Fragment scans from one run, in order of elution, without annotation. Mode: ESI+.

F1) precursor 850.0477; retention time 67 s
strong (>30%): 807.988
medium (5-30%): 245.933 359.945 431.933 451.946 563.959 655.931 655.964 675.958 808.998

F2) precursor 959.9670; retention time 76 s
strong (>30%): 321.922 957.977 959.965
medium (5-30%): 238.932 390.815 447.927 603.325 666.354 713.975 807.977

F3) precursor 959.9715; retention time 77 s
strong (>30%): 959.963
medium (5-30%): 355.908 372.979 433.938 519.145 538.892 565.952 601.924 677.988 958.003

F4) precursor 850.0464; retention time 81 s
strong (>30%): 808.001 850.039
medium (5-30%): 236.960 543.965 675.968 809.001
weak (<5%): 227.931 319.923 655.978 694.004

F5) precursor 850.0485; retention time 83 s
strong (>30%): 807.997 850.045
medium (5-30%): 245.929 299.922 563.965 655.979 675.973 695.976 808.990 810.005

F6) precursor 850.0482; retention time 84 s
strong (>30%): 808.004 850.051
medium (5-30%): 451.951 543.985 563.985 675.992 693.988 809.004
weak (<5%): 236.959 676.984

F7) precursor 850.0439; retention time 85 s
strong (>30%): 808.001 850.040
medium (5-30%): 319.932 359.946 441.992 451.951 543.971 563.965 675.974 809.007

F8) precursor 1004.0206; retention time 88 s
strong (>30%): 943.995
medium (5-30%): 921.980 944.096 944.993 946.018
weak (<5%): 172.019 311.180 872.019 944.656 946.343

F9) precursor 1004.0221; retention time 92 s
strong (>30%): 943.982
medium (5-30%): 297.172 365.116 410.801 790.042 844.774 944.981 945.979
weak (<5%): 649.101 791.014

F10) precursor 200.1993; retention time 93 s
strong (>30%): 200.200
medium (5-30%): 155.071

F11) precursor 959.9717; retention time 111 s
strong (>30%): 959.958
medium (5-30%): 238.968 303.929 590.684 657.971 677.952 740.996 826.001 957.976 958.029

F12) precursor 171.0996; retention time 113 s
strong (>30%): 171.096
medium (5-30%): 143.997 155.975

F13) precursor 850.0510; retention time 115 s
strong (>30%): 807.999
medium (5-30%): 563.964 675.972 809.004 810.027 850.048
weak (<5%): 411.945 451.943 483.023 581.287

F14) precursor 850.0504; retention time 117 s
strong (>30%): 808.004 850.049
medium (5-30%): 236.970 471.962 543.963 563.970 675.975 695.989 808.989 809.021

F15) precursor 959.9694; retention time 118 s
strong (>30%): 957.991 959.972
medium (5-30%): 179.061 235.090 713.957 746.157 779.946 852.005 901.992 921.950

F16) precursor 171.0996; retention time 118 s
strong (>30%): 171.101
medium (5-30%): 130.008

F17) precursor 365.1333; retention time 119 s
strong (>30%): 275.124 278.908 319.033 340.165

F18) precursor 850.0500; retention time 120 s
strong (>30%): 807.997 808.999 850.059
medium (5-30%): 228.935 256.968 299.932 563.969 655.978 675.988
weak (<5%): 471.952

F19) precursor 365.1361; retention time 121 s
strong (>30%): 365.136
medium (5-30%): 191.025 249.167 303.150 303.235 319.164 337.855 339.153
weak (<5%): 243.090

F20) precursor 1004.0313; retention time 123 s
strong (>30%): 943.984 944.992
medium (5-30%): 82.944 520.834 608.084 665.153 902.002 945.061 945.984 1004.038

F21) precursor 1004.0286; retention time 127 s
strong (>30%): 943.990 944.990
medium (5-30%): 80.049 83.021 314.937 922.965 946.000 996.911
weak (<5%): 761.425 851.691

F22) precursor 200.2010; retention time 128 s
strong (>30%): 200.197
medium (5-30%): 97.065 121.103 139.112 176.012 183.105
weak (<5%): 177.973

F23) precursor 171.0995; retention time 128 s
strong (>30%): 171.100
medium (5-30%): 171.065

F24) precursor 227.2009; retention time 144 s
strong (>30%): 109.099 149.063 166.047 169.160 204.948 211.096 227.204
medium (5-30%): 184.171 209.173

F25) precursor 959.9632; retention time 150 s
strong (>30%): 433.940 957.980 959.967
medium (5-30%): 367.918 403.073 566.941 569.983 580.865 789.991 901.992

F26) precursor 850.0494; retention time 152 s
strong (>30%): 808.003 850.052
medium (5-30%): 227.927 299.930 319.927 329.980 543.976 563.975 675.983 809.006

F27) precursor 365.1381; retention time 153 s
strong (>30%): 365.136
medium (5-30%): 197.132 233.089 247.148 298.242 299.800 319.159 341.201 341.226 347.267

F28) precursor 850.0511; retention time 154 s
strong (>30%): 808.004 850.050
medium (5-30%): 676.006 677.000 809.012
weak (<5%): 276.972 431.940 635.970 655.981 809.999

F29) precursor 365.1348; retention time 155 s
strong (>30%): 365.136
medium (5-30%): 117.087 170.860 272.134 283.137 304.236 307.180 319.285 342.058 363.248

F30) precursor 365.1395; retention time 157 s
strong (>30%): 365.138
medium (5-30%): 186.091 319.194 347.318 363.289

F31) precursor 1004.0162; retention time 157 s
strong (>30%): 943.982
medium (5-30%): 80.946 291.194 433.898 547.493 610.867 718.664 723.934 843.851 944.996

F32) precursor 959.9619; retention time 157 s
strong (>30%): 319.924 454.947 480.455 480.499 581.059 729.414 901.992 903.971 950.528 957.992

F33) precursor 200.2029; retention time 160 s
strong (>30%): 200.202
medium (5-30%): 111.077 139.147 165.128

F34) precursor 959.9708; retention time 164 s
strong (>30%): 957.988 959.964
medium (5-30%): 441.988 451.910 495.120 546.964 657.965 769.933 811.850 825.964

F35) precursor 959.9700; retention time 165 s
strong (>30%): 957.982 959.967
medium (5-30%): 150.970 224.016 409.225 480.497 566.940 790.010 901.998 940.998

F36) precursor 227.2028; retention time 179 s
strong (>30%): 153.096 200.199 208.178 209.153 209.192 227.201
medium (5-30%): 184.964

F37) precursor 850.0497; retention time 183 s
strong (>30%): 808.005 850.042
medium (5-30%): 299.930 472.959 655.973 675.981 808.991
weak (<5%): 226.980 236.966 348.973

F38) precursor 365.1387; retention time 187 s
strong (>30%): 365.137
medium (5-30%): 108.043 197.059 307.143 363.231

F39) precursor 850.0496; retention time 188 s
strong (>30%): 808.012 850.059
medium (5-30%): 228.915 341.946 449.964 501.005 565.006 655.997 675.985 809.010

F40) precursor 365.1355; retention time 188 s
strong (>30%): 365.136
medium (5-30%): 151.090 291.115 317.190 324.989 339.223 342.184 363.153
weak (<5%): 363.339

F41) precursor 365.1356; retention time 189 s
strong (>30%): 365.137
medium (5-30%): 138.042 237.144 317.195 327.155 336.181 342.165 343.192 349.286 363.253

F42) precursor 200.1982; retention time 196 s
strong (>30%): 88.078 176.971 183.149
medium (5-30%): 159.027

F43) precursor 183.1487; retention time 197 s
strong (>30%): 156.140 183.147
medium (5-30%): 97.972 121.098 139.008 159.969 161.100 177.979 179.974
weak (<5%): 113.963

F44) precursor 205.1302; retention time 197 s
strong (>30%): 205.133
medium (5-30%): 141.092 178.125

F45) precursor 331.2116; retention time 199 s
strong (>30%): 149.060
medium (5-30%): 111.083 150.058 151.100 197.057 219.096 257.249 329.294

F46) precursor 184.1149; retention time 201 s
strong (>30%): 160.983 161.103 170.061 184.115
medium (5-30%): 118.945 125.127 131.975 159.973 165.104 179.101

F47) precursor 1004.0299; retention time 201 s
strong (>30%): 943.996
medium (5-30%): 506.952 569.125 621.841 780.765 884.139 922.022 944.992 946.015 984.584

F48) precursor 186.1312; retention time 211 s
strong (>30%): 163.113 164.119 181.127 186.132
medium (5-30%): 121.098 151.991 163.942

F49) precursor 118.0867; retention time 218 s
strong (>30%): 118.085
medium (5-30%): 117.093 118.068 118.118

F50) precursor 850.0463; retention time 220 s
strong (>30%): 808.002 850.043
medium (5-30%): 299.922 317.941 675.981 808.997
weak (<5%): 297.931 339.937 543.954 582.430

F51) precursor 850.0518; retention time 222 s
strong (>30%): 808.001 850.050
medium (5-30%): 386.994 543.959 675.984 808.992
weak (<5%): 166.031 247.936 411.959 583.993

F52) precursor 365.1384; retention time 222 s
strong (>30%): 365.134
medium (5-30%): 151.103 175.127 195.130 209.107 263.150 306.135 321.267 329.185 339.231

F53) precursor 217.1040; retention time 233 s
strong (>30%): 217.106
medium (5-30%): 109.102
weak (<5%): 194.940

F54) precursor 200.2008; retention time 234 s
strong (>30%): 200.203
medium (5-30%): 97.065 130.053 176.967

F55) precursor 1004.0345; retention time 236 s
strong (>30%): 943.989
medium (5-30%): 80.945 227.020 345.157 423.097 521.248 542.211 745.796 945.000 946.988

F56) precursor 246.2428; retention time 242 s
strong (>30%): 120.082 161.087 162.081 185.082 207.008 211.134

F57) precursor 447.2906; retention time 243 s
strong (>30%): 447.296
medium (5-30%): 176.137 233.145 237.004 445.241
weak (<5%): 320.852 389.197 425.074

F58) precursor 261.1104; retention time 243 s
strong (>30%): 140.073 221.063 245.144

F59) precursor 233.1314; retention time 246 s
strong (>30%): 233.130
medium (5-30%): 91.051 117.071 161.123 178.070 191.084 217.112
weak (<5%): 163.031 192.085 202.075

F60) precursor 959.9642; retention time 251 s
strong (>30%): 107.034 358.963 423.164 870.203 957.983
medium (5-30%): 355.089 480.469 686.009 804.911 879.685

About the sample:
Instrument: maXis
Study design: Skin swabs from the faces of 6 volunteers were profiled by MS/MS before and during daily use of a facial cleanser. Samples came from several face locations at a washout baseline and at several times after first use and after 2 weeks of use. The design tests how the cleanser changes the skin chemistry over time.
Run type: blank
Study: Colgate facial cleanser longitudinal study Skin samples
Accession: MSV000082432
